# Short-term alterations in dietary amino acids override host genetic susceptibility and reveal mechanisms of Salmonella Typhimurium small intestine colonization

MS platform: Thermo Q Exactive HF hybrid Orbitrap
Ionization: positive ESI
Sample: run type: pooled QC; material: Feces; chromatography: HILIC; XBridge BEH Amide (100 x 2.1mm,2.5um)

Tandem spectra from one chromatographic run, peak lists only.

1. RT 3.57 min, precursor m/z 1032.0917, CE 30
m=126.0220;h=14
m=159.1169;h=3
m=199.1483;h=4
m=208.0639;h=7
m=209.1326;h=7
m=213.1638;h=4
m=227.1431;h=8
m=227.1796;h=4
m=319.2420;h=12
m=337.2525;h=24
m=338.2563;h=4
m=462.2671;h=100
m=463.2703;h=16
m=480.2779;h=46
m=481.2810;h=7
m=498.2885;h=22
m=499.2912;h=4
m=516.2990;h=4

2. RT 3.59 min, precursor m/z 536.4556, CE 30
m=126.0222;h=5
m=128.0175;h=11
m=209.1333;h=4
m=210.0585;h=4
m=210.1362;h=6
m=227.1427;h=3
m=228.1466;h=5
m=228.1829;h=4
m=320.2458;h=12
m=337.2524;h=3
m=338.2560;h=24
m=340.2621;h=4
m=463.2701;h=10
m=465.2698;h=100
m=481.2800;h=3
m=483.2805;h=36
m=501.2916;h=14
m=519.3014;h=3

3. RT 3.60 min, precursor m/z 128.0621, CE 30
m=53.1383;h=5
m=82.0653;h=9
m=86.7113;h=5
m=128.0621;h=100

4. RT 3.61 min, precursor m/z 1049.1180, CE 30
m=126.0220;h=15
m=208.0640;h=7
m=209.1327;h=8
m=213.1638;h=4
m=227.1432;h=10
m=227.1796;h=4
m=319.2421;h=17
m=337.2524;h=35
m=338.2558;h=5
m=462.2671;h=100
m=463.2704;h=16
m=480.2779;h=59
m=481.2811;h=9
m=498.2884;h=53
m=499.2914;h=9
m=516.2992;h=24
m=517.3019;h=4
m=1031.5898;h=7

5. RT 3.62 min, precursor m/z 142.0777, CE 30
m=51.0346;h=5
m=142.0778;h=100

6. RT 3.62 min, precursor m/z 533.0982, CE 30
m=126.0220;h=14
m=159.1169;h=3
m=185.1326;h=2
m=199.1489;h=4
m=208.0639;h=5
m=209.1327;h=6
m=213.1644;h=4
m=227.1435;h=7
m=227.1790;h=5
m=241.1962;h=3
m=319.2428;h=12
m=337.2527;h=25
m=462.2675;h=100
m=480.2781;h=35
m=498.2886;h=14
m=516.3005;h=2

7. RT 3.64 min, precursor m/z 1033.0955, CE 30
m=126.0220;h=23
m=199.1484;h=6
m=208.0641;h=9
m=209.1327;h=10
m=213.1640;h=6
m=227.1432;h=11
m=319.2422;h=15
m=320.2456;h=10
m=337.2525;h=30
m=338.2561;h=20
m=462.2673;h=100
m=463.2706;h=94
m=464.2691;h=15
m=480.2782;h=44
m=481.2812;h=41
m=482.2795;h=7
m=498.2886;h=21
m=499.2917;h=20

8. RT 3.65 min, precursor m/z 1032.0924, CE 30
m=126.0220;h=14
m=199.1482;h=4
m=208.0640;h=6
m=209.1326;h=8
m=213.1640;h=4
m=227.1430;h=9
m=227.1795;h=4
m=241.1949;h=3
m=319.2422;h=13
m=337.2525;h=26
m=338.2562;h=4
m=462.2672;h=100
m=463.2706;h=15
m=480.2780;h=45
m=481.2812;h=7
m=498.2885;h=22
m=499.2918;h=4
m=516.2992;h=4

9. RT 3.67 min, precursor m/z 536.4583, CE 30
m=126.0219;h=4
m=128.0177;h=11
m=200.1514;h=3
m=209.1324;h=3
m=210.0583;h=3
m=210.1353;h=5
m=227.1428;h=3
m=228.1466;h=6
m=320.2452;h=11
m=338.2562;h=20
m=340.2625;h=5
m=463.2700;h=9
m=464.2677;h=3
m=465.2697;h=100
m=481.2818;h=3
m=483.2806;h=35
m=501.2915;h=15
m=519.3013;h=4

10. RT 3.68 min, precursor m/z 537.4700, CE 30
m=128.0176;h=11
m=148.0039;h=11
m=209.1329;h=4
m=210.1358;h=4
m=227.1427;h=4
m=228.1470;h=5
m=319.2422;h=5
m=321.2492;h=8
m=337.2530;h=8
m=338.2568;h=5
m=339.2591;h=19
m=413.2652;h=4
m=464.2685;h=19
m=466.2711;h=100
m=482.2812;h=4
m=484.2838;h=34
m=502.2968;h=14
m=520.2849;h=5

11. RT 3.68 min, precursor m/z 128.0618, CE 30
m=58.4945;h=4
m=58.5264;h=5
m=66.4707;h=4
m=69.5308;h=4
m=73.1645;h=4
m=82.0654;h=8
m=96.3236;h=5
m=99.8005;h=5
m=128.0621;h=100

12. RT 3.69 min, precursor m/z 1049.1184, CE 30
m=126.0220;h=15
m=208.0639;h=7
m=209.1326;h=8
m=213.1640;h=4
m=227.1429;h=9
m=227.1795;h=4
m=319.2421;h=17
m=337.2525;h=34
m=338.2559;h=5
m=462.2671;h=100
m=463.2704;h=16
m=480.2779;h=59
m=481.2810;h=9
m=498.2884;h=55
m=499.2917;h=8
m=516.2993;h=24
m=517.3030;h=4
m=1031.5906;h=8
